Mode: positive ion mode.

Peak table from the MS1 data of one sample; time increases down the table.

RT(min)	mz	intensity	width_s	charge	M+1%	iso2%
4.17	642.232	1.4e4	2	-	-	-
4.17	762.271	1.4e4	2	-	-	-
4.17	635.072	1.4e4	3	-	-	-
4.17	761.277	1.3e4	2	-	-	-
4.17	549.630	1.3e4	2	-	-	-
4.17	550.627	1.3e4	3	-	-	-
4.17	762.083	1.2e4	2	-	-	-
4.17	770.080	1.2e4	2	-	-	-
4.17	960.087	1.1e4	2	-	-	-
4.17	947.088	1.1e4	2	1	87	-
4.17	948.329	1.1e4	2	-	-	-
4.17	635.558	1.1e4	2	-	-	-
4.17	632.713	1.1e4	2	-	-	-
4.17	556.348	1.1e4	2	-	-	-
4.17	549.069	1.1e4	2	-	-	-
4.17	550.767	1.1e4	2	-	-	-
4.17	557.061	1.0e4	2	-	-	-
4.17	555.498	1.0e4	2	-	-	-
4.17	763.662	9.3e3	2	-	-	-
4.17	640.217	9.0e3	3	-	-	-
4.17	543.342	8.2e3	2	-	-	-
4.17	641.716	7.6e3	2	-	-	-
4.17	636.717	7.1e3	2	-	-	-
4.17	770.284	2.7e4	2	-	-	-
4.17	779.291	2.2e4	3	-	-	-
4.17	958.593	2.2e4	3	1	71	-
4.17	637.403	2.0e4	2	-	-	-
4.17	771.474	2.0e4	2	-	-	-
4.17	958.344	1.9e4	2	2	84	-
4.17	780.279	1.8e4	2	-	-	-
4.17	652.079	1.7e4	2	-	-	-
4.17	556.063	1.7e4	2	-	-	-
4.17	562.349	1.6e4	3	1	52	-
4.17	563.060	1.4e4	2	-	-	-
4.17	562.637	1.4e4	2	-	-	-
4.17	556.918	1.4e4	2	-	-	-
4.17	556.772	1.3e4	2	-	-	-
4.17	771.670	1.3e4	2	-	-	-
4.17	646.394	1.3e4	2	3	166	-
4.17	780.482	1.3e4	2	-	-	-
4.17	561.645	1.3e4	2	-	-	-
4.17	555.922	1.2e4	3	-	-	-
4.17	553.773	1.2e4	2	-	-	-
4.17	650.232	1.1e4	3	-	-	-
4.17	635.389	1.1e4	5	3	113	-
4.17	561.933	1.1e4	2	-	-	-
4.17	555.354	1.1e4	2	-	-	-
4.17	969.096	9.9e3	2	2	183	-
4.17	770.885	9.6e3	2	-	-	-
4.17	553.628	9.1e3	2	-	-	-
4.17	639.721	9.0e3	2	3	88	-
4.17	648.724	8.8e3	2	2	82	-
4.17	642.580	8.5e3	2	-	-	-
4.17	565.639	8.2e3	2	-	-	-
4.17	555.644	7.8e3	2	-	-	-
4.18	652.579	2.5e4	3	1	52	-
4.18	779.087	2.2e4	2	-	-	-
4.18	780.081	1.8e4	2	-	-	-
4.18	980.607	1.8e4	2	-	-	-
4.18	771.271	1.8e4	3	1	48	-
4.18	568.638	1.7e4	3	1	60	-
4.18	980.357	1.7e4	3	2	72	-
4.18	969.349	1.7e4	3	2	88	-
4.18	789.086	1.6e4	2	-	-	-
4.18	788.886	1.5e4	2	-	-	-
4.18	652.746	1.5e4	2	-	-	-
4.18	556.204	1.5e4	2	-	-	-
4.18	779.881	1.5e4	2	-	-	-
4.18	561.789	1.4e4	2	-	-	-
4.18	568.930	1.4e4	2	-	-	-
4.18	970.839	1.4e4	2	-	-	-
4.18	771.076	1.4e4	2	-	-	-
4.18	653.900	1.3e4	2	3	86	-
4.18	970.586	1.3e4	2	-	-	-
4.18	778.885	1.3e4	2	-	-	-
4.18	569.495	1.2e4	2	-	-	-
4.18	649.578	1.2e4	2	-	-	-
4.18	981.847	1.2e4	2	-	-	-
4.18	563.203	1.2e4	2	-	-	-
4.18	562.921	1.1e4	2	-	-	-
4.18	649.403	1.0e4	2	3	100	-
4.18	556.630	1.0e4	2	-	-	-
4.18	562.780	9.7e3	2	-	-	-
4.18	643.060	9.6e3	3	-	-	-
4.18	559.923	9.2e3	2	-	-	-
4.18	779.687	9.0e3	2	-	-	-
4.18	959.096	8.5e3	2	-	-	-
4.18	981.111	8.5e3	2	-	-	-
4.18	566.351	8.0e3	1	-	-	-
4.18	642.892	7.5e3	2	3	94	-
4.18	571.784	7.3e3	2	-	-	-
4.18	788.494	6.8e3	2	-	-	-
4.18	654.725	6.4e3	2	-	-	-
4.18	632.568	6.0e3	2	-	-	-
4.18	659.586	2.6e4	3	3	68	-
4.18	660.411	2.4e4	2	3	80	-
4.18	574.932	2.3e4	3	-	-	-
4.18	568.785	2.1e4	2	-	-	-
4.18	652.905	1.9e4	3	3	157	-
4.18	788.095	1.8e4	2	-	-	-
